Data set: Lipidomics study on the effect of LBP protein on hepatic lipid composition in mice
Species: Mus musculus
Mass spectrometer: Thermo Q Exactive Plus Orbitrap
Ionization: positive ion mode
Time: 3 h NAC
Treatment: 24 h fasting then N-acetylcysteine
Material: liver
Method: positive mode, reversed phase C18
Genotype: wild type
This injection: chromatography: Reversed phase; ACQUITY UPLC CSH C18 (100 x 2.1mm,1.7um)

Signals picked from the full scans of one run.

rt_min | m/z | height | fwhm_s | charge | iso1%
13.68 | 982.8037 | 2.4e6 | 7 | 1 | 51
13.68 | 646.6102 | 2.3e6 | 5 | 1 | 46
13.68 | 768.5520 | 2.2e6 | 13 | 1 | 44
13.68 | 783.5711 | 1.8e6 | 16 | - | -
13.68 | 878.7417 | 1.8e6 | 13 | 1 | 86
13.68 | 619.6208 | 1.6e6 | 5 | - | -
13.68 | 915.7033 | 1.5e6 | 9 | 1 | 79
13.68 | 954.7713 | 1.3e6 | 34 | - | -
13.68 | 638.6348 | 1.1e6 | 5 | - | -
13.68 | 658.5428 | 9.7e5 | 21 | - | -
13.68 | 873.7733 | 7.8e5 | 15 | - | -
13.68 | 874.7337 | 7.6e5 | 4 | - | -
13.68 | 987.7638 | 7.6e5 | 5 | - | -
13.68 | 978.7723 | 7.5e5 | 13 | - | -
13.70 | 624.6284 | 5.8e6 | 7 | 1 | 44
13.70 | 720.6127 | 2.0e6 | 7 | 1 | 46
13.70 | 806.6853 | 1.9e6 | 11 | 1 | 50
13.70 | 880.7088 | 1.8e6 | 10 | 1 | 52
13.70 | 919.7325 | 1.7e6 | 7 | - | -
13.70 | 536.5758 | 9.0e5 | 5 | - | -
13.72 | 962.7212 | 4.5e6 | 7 | 1 | 61
13.72 | 934.7476 | 1.3e6 | 11 | - | -
13.72 | 1008.8218 | 8.1e5 | 5 | - | -
13.72 | 765.5252 | 8.0e5 | 12 | - | -
13.75 | 662.6441 | 1.4e7 | 6 | 1 | 46
13.75 | 644.6332 | 4.7e6 | 6 | 1 | 46
13.75 | 684.6261 | 4.7e6 | 6 | 1 | 47
13.75 | 886.6895 | 2.2e6 | 9 | 1 | 70
13.75 | 832.6992 | 1.1e6 | 12 | - | -
13.75 | 883.6972 | 9.9e5 | 9 | 1 | 49
13.75 | 891.7026 | 9.8e5 | 21 | 1 | 73
13.75 | 749.7487 | 9.7e5 | 6 | 1 | 56
13.77 | 830.6838 | 1.9e6 | 5 | 1 | 62
13.77 | 789.5992 | 1.7e6 | 7 | - | -
13.77 | 925.6867 | 1.7e6 | 17 | 1 | 54
13.77 | 763.7635 | 1.1e6 | 6 | 1 | 67
13.79 | 784.6436 | 8.9e6 | 7 | 1 | 54
13.79 | 668.6545 | 8.7e6 | 5 | 1 | 45
13.79 | 812.6730 | 2.3e6 | 6 | - | -
13.79 | 912.7072 | 1.6e6 | 9 | 1 | 66
13.79 | 690.6361 | 1.5e6 | 5 | - | -
13.81 | 810.6592 | 3.3e6 | 20 | 1 | 59
13.83 | 723.7328 | 1.3e7 | 7 | 1 | 50
13.83 | 1294.2301 | 1.0e7 | 5 | 1 | 99
13.83 | 1272.2488 | 6.0e6 | 5 | 1 | 93
13.83 | 681.6898 | 4.1e6 | 7 | 1 | 46
13.83 | 680.6660 | 3.8e6 | 7 | - | -
13.83 | 709.7176 | 3.3e6 | 7 | 1 | 57
13.83 | 960.7628 | 2.8e6 | 7 | 1 | 74
13.83 | 674.5844 | 2.7e6 | 7 | 1 | 49
13.83 | 694.6816 | 2.6e6 | 7 | 1 | 51
13.83 | 600.6078 | 1.7e6 | 7 | 1 | 46
13.83 | 746.6282 | 1.4e6 | 7 | 1 | 62
13.83 | 1176.8554 | 1.1e6 | 5 | 1 | 64
13.83 | 264.2682 | 1.1e6 | 5 | - | -
13.83 | 988.7930 | 1.1e6 | 7 | 1 | 73
13.85 | 904.7582 | 1.0e7 | 18 | 1 | 65
13.85 | 826.7117 | 3.1e6 | 7 | 1 | 53
13.88 | 932.7871 | 5.6e6 | 17 | 1 | 54
13.88 | 909.7136 | 5.2e6 | 18 | 1 | 57
13.88 | 988.8528 | 9.9e5 | 17 | 1 | 72
13.88 | 702.6384 | 9.3e5 | 7 | 1 | 50
13.90 | 930.7730 | 5.4e6 | 19 | 1 | 66
13.90 | 935.7291 | 2.7e6 | 17 | 1 | 50
13.90 | 958.8007 | 2.2e6 | 17 | 1 | 70
13.90 | 951.7014 | 8.0e5 | 19 | 1 | 69
13.92 | 846.6925 | 2.7e6 | 9 | 1 | 50
13.95 | 696.6131 | 4.3e6 | 8 | 1 | 49
13.95 | 1002.7801 | 1.8e6 | 7 | 1 | 57
13.95 | 608.5975 | 1.2e6 | 6 | - | -
13.95 | 701.5689 | 9.4e5 | 5 | 1 | 44
13.97 | 482.9530 | 5.7e6 | 7 | 2 | 65
13.97 | 964.8982 | 2.1e6 | 7 | 1 | 68
13.97 | 750.6598 | 1.4e6 | 8 | 1 | 57
13.97 | 841.6298 | 1.3e6 | 9 | 1 | 63
13.97 | 727.5846 | 8.9e5 | 7 | 1 | 51
13.97 | 1283.1774 | 8.8e5 | 7 | 1 | 91
13.97 | 984.7681 | 8.8e5 | 7 | 1 | 66
13.99 | 836.6752 | 6.4e6 | 11 | 1 | 59
13.99 | 607.5656 | 6.2e6 | 7 | 1 | 41
13.99 | 722.6287 | 5.2e6 | 7 | 1 | 48
13.99 | 936.7666 | 2.4e6 | 9 | 1 | 69
13.99 | 715.5447 | 1.1e6 | 8 | 1 | 48
13.99 | 872.7081 | 8.5e5 | 9 | 1 | 67
14.01 | 786.6594 | 1.5e7 | 7 | 1 | 58
14.01 | 1272.1261 | 7.7e6 | 7 | 1 | 80
14.01 | 814.6894 | 4.3e6 | 18 | - | -
14.01 | 663.5321 | 4.3e6 | 7 | 1 | 38
14.01 | 557.4554 | 3.6e6 | 7 | 1 | 43
14.01 | 341.3042 | 2.9e6 | 7 | 1 | 27
14.01 | 791.6145 | 2.9e6 | 16 | 1 | 51
14.01 | 748.6439 | 1.2e6 | 8 | 1 | 53
14.01 | 856.7001 | 9.7e5 | 16 | - | -
14.01 | 694.6340 | 9.4e5 | 7 | 1 | 62
14.01 | 668.6184 | 8.0e5 | 11 | 1 | 39
14.03 | 888.7627 | 7.3e6 | 11 | 1 | 60
14.03 | 843.7302 | 5.4e6 | 8 | 1 | 58
14.03 | 916.7926 | 4.2e6 | 12 | 1 | 54
14.03 | 988.7379 | 4.0e6 | 7 | 1 | 77
14.03 | 853.7267 | 2.0e6 | 11 | 1 | 61
14.03 | 369.3507 | 9.1e5 | 25 | 1 | 33
14.06 | 893.7181 | 4.4e6 | 17 | 1 | 55
14.06 | 832.7005 | 2.6e6 | 7 | 1 | 51
14.06 | 942.8072 | 1.8e6 | 32 | 1 | 60
14.06 | 860.7312 | 1.7e6 | 15 | - | -
14.06 | 1016.7686 | 9.8e5 | 5 | 1 | 62
14.08 | 919.7329 | 2.2e6 | 20 | 1 | 55
14.08 | 867.6461 | 1.9e6 | 20 | 1 | 59
14.10 | 1008.2927 | 6.6e6 | 7 | 1 | 85
14.10 | 1007.2879 | 6.2e6 | 7 | - | -
14.10 | 1022.3040 | 3.4e6 | 7 | 1 | 84
14.10 | 1021.3037 | 3.0e6 | 7 | - | -
14.10 | 912.7058 | 2.0e6 | 14 | 1 | 65
14.10 | 938.7213 | 1.7e6 | 17 | 1 | 64
14.10 | 858.7144 | 1.3e6 | 20 | 1 | 52
14.15 | 810.6590 | 6.9e6 | 5 | 1 | 61
14.15 | 760.6436 | 6.1e6 | 7 | 1 | 50
14.15 | 634.6489 | 4.0e6 | 5 | 1 | 38
14.15 | 819.6837 | 2.9e6 | 5 | 1 | 56
14.15 | 788.6707 | 2.5e6 | 18 | 1 | 47
14.15 | 815.6149 | 1.8e6 | 7 | 1 | 52
14.15 | 765.6032 | 1.3e6 | 7 | 1 | 58
14.15 | 213.1633 | 8.6e5 | 7 | - | -
14.17 | 808.7010 | 8.3e5 | 5 | 1 | 54
14.19 | 812.6745 | 7.9e6 | 11 | 1 | 56
14.19 | 638.6441 | 3.7e6 | 5 | 1 | 47
14.19 | 817.6302 | 1.8e6 | 13 | 1 | 62
14.19 | 841.7074 | 1.5e6 | 20 | 1 | 45
14.19 | 720.6497 | 1.0e6 | 7 | 1 | 46
14.21 | 828.6485 | 2.2e6 | 5 | 1 | 52
14.21 | 608.6336 | 2.2e6 | 7 | 1 | 42
14.21 | 891.7064 | 1.9e6 | 7 | 1 | 56
14.21 | 833.6042 | 9.2e5 | 10 | - | -
14.24 | 917.7256 | 2.9e6 | 22 | 1 | 66
14.24 | 676.6600 | 2.5e6 | 6 | 1 | 47
14.24 | 996.8579 | 1.5e6 | 17 | 1 | 65
14.24 | 698.6421 | 1.0e6 | 6 | 1 | 48
14.24 | 982.8472 | 8.6e5 | 16 | 1 | 75
14.26 | 941.7968 | 2.4e6 | 17 | - | -
14.29 | 682.6705 | 9.1e5 | 9 | 1 | 45
14.30 | 862.6903 | 1.0e7 | 8 | 1 | 62
14.30 | 840.7020 | 3.2e6 | 20 | - | -
14.30 | 910.7486 | 1.5e6 | 34 | 1 | 58
14.33 | 737.7482 | 1.4e7 | 6 | 1 | 54
14.33 | 1322.2614 | 1.3e7 | 5 | 1 | 97
14.33 | 1300.2794 | 1.3e7 | 5 | 1 | 100
14.33 | 813.6559 | 6.0e6 | 5 | - | -
14.33 | 695.7043 | 4.5e6 | 6 | 1 | 49
14.33 | 694.6813 | 4.3e6 | 6 | - | -
14.33 | 723.7327 | 4.0e6 | 6 | 1 | 53
14.33 | 708.6967 | 2.6e6 | 8 | 1 | 31
14.33 | 614.6234 | 2.6e6 | 6 | 1 | 40
14.33 | 688.6003 | 2.1e6 | 8 | 1 | 43
14.33 | 264.2679 | 1.7e6 | 5 | - | -
14.33 | 740.6126 | 1.0e6 | 6 | - | -
14.33 | 708.6273 | 8.7e5 | 6 | - | -
14.35 | 912.7636 | 5.4e6 | 16 | 1 | 64
14.35 | 886.7484 | 4.7e6 | 9 | 1 | 65
14.35 | 940.7933 | 3.7e6 | 18 | - | -
14.35 | 1014.7528 | 3.6e6 | 5 | 1 | 72
14.35 | 908.7316 | 1.8e6 | 10 | 1 | 63
14.35 | 1042.7854 | 8.3e5 | 5 | - | -
14.37 | 970.8417 | 2.1e6 | 20 | 1 | 60
14.37 | 710.6303 | 1.3e6 | 6 | 1 | 45
14.37 | 956.8313 | 1.1e6 | 20 | 1 | 71
14.37 | 990.8088 | 8.5e5 | 23 | 1 | 64
14.37 | 1391.2359 | 8.4e5 | 6 | 1 | 88
14.39 | 764.6740 | 8.6e6 | 7 | 1 | 56
14.39 | 741.5992 | 3.8e6 | 7 | 1 | 43
14.39 | 918.8079 | 2.4e6 | 9 | 1 | 56
14.39 | 820.7372 | 1.7e6 | 7 | 1 | 69
14.39 | 806.7224 | 1.4e6 | 7 | 1 | 54
14.39 | 757.5733 | 1.1e6 | 7 | - | -
14.41 | 958.7474 | 1.3e6 | 9 | 1 | 51
14.41 | 944.8239 | 1.0e6 | 9 | 1 | 83
14.41 | 921.7499 | 9.8e5 | 9 | - | -
14.43 | 874.7850 | 5.2e6 | 5 | 1 | 61
14.43 | 900.8010 | 3.9e6 | 5 | 1 | 58
14.43 | 902.8167 | 3.5e6 | 5 | 1 | 56
14.43 | 898.7850 | 2.9e6 | 5 | - | -
14.43 | 813.6818 | 2.8e6 | 5 | - | -
14.43 | 791.6932 | 2.4e6 | 8 | 1 | 39
14.43 | 904.8310 | 2.1e6 | 5 | 1 | 51
14.43 | 767.6149 | 1.8e6 | 6 | 1 | 53
14.43 | 938.7223 | 1.8e6 | 6 | 1 | 54
14.43 | 926.8153 | 1.4e6 | 5 | - | -
14.43 | 928.8312 | 1.3e6 | 8 | - | -
14.43 | 924.8005 | 1.3e6 | 5 | 1 | 66
14.43 | 846.7534 | 1.2e6 | 6 | 1 | 55
14.43 | 792.5527 | 1.2e6 | 19 | - | -
14.43 | 897.7759 | 1.0e6 | 6 | - | -
14.43 | 906.8451 | 1.0e6 | 36 | 1 | 43
14.43 | 769.5565 | 9.0e5 | 24 | - | -
14.45 | 934.8028 | 3.0e6 | 9 | 1 | 59
14.45 | 869.6618 | 1.9e6 | 6 | - | -
14.45 | 948.8000 | 8.7e5 | 6 | 1 | 48
14.45 | 988.7950 | 8.7e5 | 5 | 1 | 76
14.45 | 894.7523 | 8.2e5 | 5 | - | -
14.48 | 964.7372 | 3.7e6 | 13 | 1 | 68
14.48 | 911.7271 | 2.9e6 | 10 | - | -
14.48 | 834.7149 | 2.6e6 | 7 | 1 | 49
14.48 | 960.7627 | 2.4e6 | 7 | 1 | 67
14.48 | 893.6616 | 2.1e6 | 13 | 1 | 70
14.48 | 927.7020 | 9.3e5 | 6 | 1 | 68
14.48 | 909.6368 | 9.0e5 | 9 | 1 | 65
14.50 | 906.7737 | 7.6e6 | 15 | 1 | 56
14.50 | 806.6862 | 6.3e6 | 5 | 1 | 56
14.50 | 932.7891 | 4.4e6 | 17 | 1 | 59
14.50 | 843.6456 | 2.6e6 | 12 | 1 | 59
14.50 | 919.6762 | 2.4e6 | 10 | - | -
14.50 | 800.6758 | 1.5e6 | 25 | - | -
14.50 | 836.6746 | 1.4e6 | 10 | - | -
14.50 | 880.7569 | 1.3e6 | 12 | - | -
14.50 | 884.7335 | 1.3e6 | 9 | - | -
14.50 | 954.7714 | 1.1e6 | 20 | 1 | 73
14.50 | 922.7891 | 9.6e5 | 15 | - | -
14.50 | 859.6199 | 8.9e5 | 15 | - | -
14.50 | 760.6435 | 8.8e5 | 5 | - | -
14.50 | 774.6592 | 8.6e5 | 24 | - | -
14.50 | 935.6522 | 8.3e5 | 9 | - | -
14.52 | 936.7626 | 9.2e6 | 6 | 1 | 72
14.52 | 853.6791 | 4.5e6 | 7 | 1 | 71
14.52 | 832.7018 | 3.5e6 | 6 | 1 | 65
14.52 | 868.7159 | 3.4e6 | 7 | 1 | 62
14.52 | 1612.2306 | 1.2e6 | 5 | 1 | 144
14.52 | 818.7109 | 8.3e5 | 12 | - | -
14.54 | 203.1603 | 1.3e7 | 5 | 2 | 17
14.54 | 839.6597 | 1.2e7 | 7 | - | -
14.54 | 855.6821 | 1.1e7 | 7 | 1 | 61
14.54 | 833.5823 | 9.8e6 | 7 | 1 | 54
14.54 | 645.4871 | 7.5e6 | 5 | 1 | 45
14.54 | 203.4110 | 7.4e6 | 5 | - | -
14.54 | 535.3773 | 7.3e6 | 5 | 1 | 41
14.54 | 713.5495 | 7.2e6 | 6 | 1 | 49
14.54 | 467.3148 | 7.1e6 | 6 | 1 | 31
14.54 | 603.4402 | 6.7e6 | 6 | 1 | 43
14.54 | 203.1665 | 6.4e6 | 6 | 2 | 17
14.54 | 523.3774 | 4.7e6 | 5 | 1 | 24
14.54 | 577.4237 | 4.6e6 | 6 | 1 | 37
14.54 | 399.2521 | 4.4e6 | 7 | 1 | 32
14.54 | 509.3618 | 4.3e6 | 5 | 1 | 44
14.54 | 441.2990 | 4.1e6 | 6 | 1 | 37
14.54 | 455.3147 | 4.0e6 | 6 | 1 | 41
14.54 | 203.4171 | 3.7e6 | 6 | - | -
14.54 | 591.4402 | 3.6e6 | 6 | 1 | 43
14.54 | 671.5038 | 3.5e6 | 5 | 1 | 50
14.54 | 659.5038 | 3.5e6 | 5 | 1 | 45
14.54 | 373.2364 | 2.8e6 | 5 | 1 | 23
14.54 | 237.1117 | 2.8e6 | 6 | - | -
14.54 | 896.7416 | 2.6e6 | 11 | 1 | 80
14.54 | 331.1894 | 2.6e6 | 6 | - | -
14.54 | 777.6182 | 2.4e6 | 5 | 1 | 63
14.54 | 327.3037 | 2.3e6 | 6 | - | -
14.54 | 507.3456 | 2.3e6 | 5 | 1 | 44
14.54 | 575.4079 | 2.3e6 | 5 | - | -
14.54 | 763.5998 | 2.2e6 | 5 | 1 | 48
14.54 | 699.5337 | 2.0e6 | 5 | 1 | 40
14.54 | 739.5628 | 1.7e6 | 6 | 1 | 64
14.54 | 617.4565 | 1.7e6 | 5 | - | -
14.54 | 387.2517 | 1.6e6 | 6 | - | -
14.54 | 341.3195 | 1.6e6 | 5 | - | -
14.54 | 263.1271 | 1.6e6 | 5 | - | -
14.54 | 521.3620 | 1.5e6 | 5 | - | -
14.54 | 477.4445 | 1.5e6 | 6 | - | -
14.54 | 481.3302 | 1.4e6 | 6 | - | -
14.54 | 259.2415 | 1.4e6 | 6 | - | -
14.54 | 599.5550 | 1.4e6 | 5 | - | -
14.54 | 545.5066 | 1.4e6 | 5 | - | -
14.54 | 319.1895 | 1.4e6 | 6 | - | -
14.54 | 251.1272 | 1.4e6 | 5 | - | -
14.54 | 549.3931 | 1.3e6 | 5 | - | -
14.54 | 439.2835 | 1.3e6 | 6 | - | -
14.54 | 727.5650 | 1.3e6 | 5 | - | -
14.54 | 894.7222 | 1.3e6 | 9 | - | -
14.54 | 395.3662 | 1.2e6 | 5 | - | -
14.54 | 685.5189 | 1.1e6 | 6 | - | -
14.54 | 631.4719 | 1.1e6 | 5 | - | -
14.54 | 781.6115 | 1.1e6 | 6 | - | -
14.54 | 210.1680 | 1.1e6 | 6 | - | -
14.54 | 409.3818 | 1.1e6 | 6 | - | -
14.54 | 273.2569 | 1.0e6 | 5 | - | -
14.54 | 381.3505 | 1.0e6 | 5 | - | -
14.54 | 823.6578 | 1.0e6 | 6 | - | -
14.54 | 824.6733 | 9.9e5 | 11 | - | -
14.54 | 245.2260 | 9.8e5 | 6 | - | -
14.54 | 453.2985 | 9.3e5 | 5 | - | -
14.54 | 217.1945 | 8.8e5 | 5 | - | -
14.54 | 427.2835 | 8.6e5 | 6 | - | -
14.54 | 210.4191 | 8.4e5 | 6 | - | -
14.54 | 313.2882 | 7.9e5 | 5 | - | -
14.56 | 962.7790 | 3.6e6 | 7 | 1 | 64
14.56 | 1439.9737 | 1.3e6 | 15 | - | -
14.56 | 589.4242 | 1.2e6 | 9 | - | -
14.56 | 413.2676 | 9.3e5 | 6 | - | -
14.58 | 904.7564 | 9.2e5 | 13 | - | -
14.62 | 1040.7689 | 8.5e6 | 6 | 1 | 76
14.62 | 664.6600 | 7.1e6 | 6 | 1 | 49
14.62 | 968.7685 | 5.9e6 | 6 | 1 | 73
14.62 | 858.7145 | 3.4e6 | 8 | 1 | 48
14.62 | 646.6491 | 2.7e6 | 6 | - | -
14.62 | 961.6671 | 1.7e6 | 5 | 1 | 79
14.62 | 1024.8331 | 1.1e6 | 5 | 1 | 86
14.64 | 652.6597 | 8.4e6 | 6 | 1 | 43
14.64 | 945.6932 | 5.8e6 | 6 | 1 | 66
14.64 | 826.6904 | 5.2e6 | 7 | 1 | 61
14.64 | 895.7345 | 3.8e6 | 13 | - | -
14.64 | 913.7682 | 3.6e6 | 10 | - | -
14.64 | 860.7308 | 3.4e6 | 7 | 1 | 62
14.64 | 855.7417 | 2.3e6 | 9 | - | -
14.64 | 1438.9716 | 1.7e6 | 12 | - | -
14.64 | 850.6908 | 1.6e6 | 6 | 1 | 62
14.64 | 801.6802 | 1.4e6 | 34 | - | -
14.64 | 383.3297 | 1.2e6 | 13 | 1 | 42
14.64 | 1469.9409 | 7.9e5 | 15 | 1 | 100
14.66 | 990.7536 | 1.5e7 | 6 | 1 | 79
14.66 | 1464.9880 | 8.2e6 | 14 | 1 | 84
14.66 | 213.1634 | 5.7e6 | 6 | 1 | 16
14.66 | 869.6612 | 5.6e6 | 13 | 1 | 58
14.66 | 553.4967 | 4.0e6 | 6 | 1 | 34
14.66 | 201.1634 | 3.7e6 | 6 | 1 | 20
14.66 | 1447.9607 | 2.2e6 | 11 | 1 | 74
14.66 | 622.6494 | 1.9e6 | 6 | - | -
14.66 | 958.7471 | 1.9e6 | 7 | 1 | 63
14.66 | 995.7087 | 1.7e6 | 6 | 1 | 91
14.66 | 1016.7684 | 1.6e6 | 6 | 1 | 71
14.66 | 227.1789 | 1.5e6 | 6 | - | -
14.66 | 1018.7811 | 1.5e6 | 8 | 1 | 45
14.66 | 1488.9872 | 1.4e6 | 11 | 1 | 89
14.66 | 882.7154 | 1.4e6 | 10 | 1 | 63
14.66 | 921.7502 | 1.3e6 | 21 | 1 | 46
14.66 | 881.7581 | 1.2e6 | 7 | - | -
14.66 | 986.7771 | 9.1e5 | 16 | - | -
14.66 | 214.1714 | 8.0e5 | 5 | - | -
14.68 | 819.6468 | 8.5e6 | 6 | 1 | 44
14.68 | 895.6778 | 3.5e6 | 22 | - | -
14.68 | 919.6798 | 3.2e6 | 7 | 1 | 81
14.68 | 935.6502 | 8.5e5 | 11 | - | -
14.70 | 876.7063 | 2.7e6 | 8 | 1 | 69
14.70 | 864.7576 | 2.4e6 | 15 | 1 | 60
14.70 | 835.6202 | 1.8e6 | 11 | 1 | 64
14.70 | 564.6071 | 9.2e5 | 5 | - | -
14.72 | 767.6147 | 4.9e6 | 8 | 1 | 57
14.72 | 891.7806 | 4.3e6 | 16 | - | -
14.72 | 832.7002 | 3.5e6 | 10 | - | -
14.72 | 846.7546 | 3.2e6 | 6 | 1 | 59
14.72 | 934.7453 | 2.2e6 | 13 | 1 | 76
14.72 | 696.6850 | 1.4e6 | 4 | - | -
14.72 | 911.6517 | 9.8e5 | 22 | 1 | 67
14.74 | 1082.3151 | 6.3e6 | 5 | 1 | 101
14.74 | 1081.3068 | 4.4e6 | 5 | - | -
14.74 | 557.4555 | 3.3e6 | 13 | 1 | 43
14.74 | 1096.3224 | 2.5e6 | 5 | 1 | 95
14.74 | 896.6817 | 2.4e6 | 24 | - | -
14.74 | 1095.3219 | 2.2e6 | 5 | - | -
14.74 | 832.7380 | 1.6e6 | 9 | 1 | 70
14.74 | 539.4445 | 7.7e5 | 10 | - | -
14.76 | 1515.0037 | 8.5e6 | 9 | 1 | 100
14.76 | 793.6304 | 2.8e6 | 15 | - | -
14.76 | 872.7714 | 2.4e6 | 28 | 1 | 62
14.76 | 647.5031 | 2.2e6 | 14 | 1 | 48
14.76 | 766.7286 | 2.1e6 | 6 | 1 | 57
14.76 | 885.6359 | 1.6e6 | 14 | 1 | 80
14.76 | 949.8035 | 1.5e6 | 17 | - | -
14.76 | 818.7152 | 1.4e6 | 8 | 1 | 43
14.76 | 858.7583 | 1.1e6 | 9 | 1 | 65
14.76 | 809.6051 | 8.7e5 | 21 | - | -
14.79 | 839.6947 | 1.1e7 | 24 | - | -
14.79 | 646.6492 | 9.6e6 | 5 | 1 | 46
14.79 | 750.6600 | 3.7e6 | 8 | 1 | 50
14.79 | 794.6379 | 2.5e6 | 7 | - | -
14.79 | 686.6415 | 2.1e6 | 7 | 1 | 59
14.79 | 765.7792 | 2.1e6 | 5 | 1 | 42
14.79 | 1497.9767 | 1.7e6 | 9 | 1 | 83
14.79 | 764.5725 | 1.6e6 | 85 | - | -
14.79 | 751.7644 | 1.5e6 | 5 | - | -
14.79 | 778.6892 | 1.3e6 | 7 | 1 | 29
14.81 | 898.7862 | 3.3e6 | 26 | - | -
14.81 | 844.7294 | 2.2e6 | 15 | - | -
14.81 | 874.7273 | 1.0e6 | 7 | 1 | 47
14.81 | 885.7753 | 1.0e6 | 20 | - | -
14.81 | 972.7702 | 7.7e5 | 14 | - | -
14.83 | 922.6965 | 4.5e6 | 15 | - | -
14.83 | 937.6669 | 2.2e6 | 14 | 1 | 58
14.85 | 821.7006 | 1.9e6 | 8 | 1 | 50
14.85 | 795.6850 | 1.3e6 | 6 | 1 | 53
14.87 | 968.8213 | 1.3e6 | 31 | - | -
14.87 | 903.8198 | 1.2e6 | 8 | - | -
14.87 | 904.8319 | 1.2e6 | 13 | 1 | 38
14.87 | 765.5759 | 8.7e5 | 51 | - | -
14.87 | 1023.8168 | 8.3e5 | 8 | - | -
14.87 | 906.8459 | 8.1e5 | 30 | - | -
14.89 | 971.7086 | 6.8e6 | 6 | 1 | 69
14.89 | 942.8079 | 4.6e6 | 12 | 1 | 55
14.89 | 1050.8473 | 2.5e6 | 6 | 1 | 70
14.89 | 987.6829 | 2.4e6 | 6 | 1 | 58
14.89 | 902.7220 | 1.7e6 | 11 | 1 | 70
14.89 | 1036.8333 | 1.5e6 | 6 | 1 | 80
14.89 | 241.6845 | 1.1e6 | 8 | - | -
14.89 | 241.9355 | 7.9e5 | 6 | - | -
14.92 | 888.7629 | 1.4e7 | 14 | 1 | 60
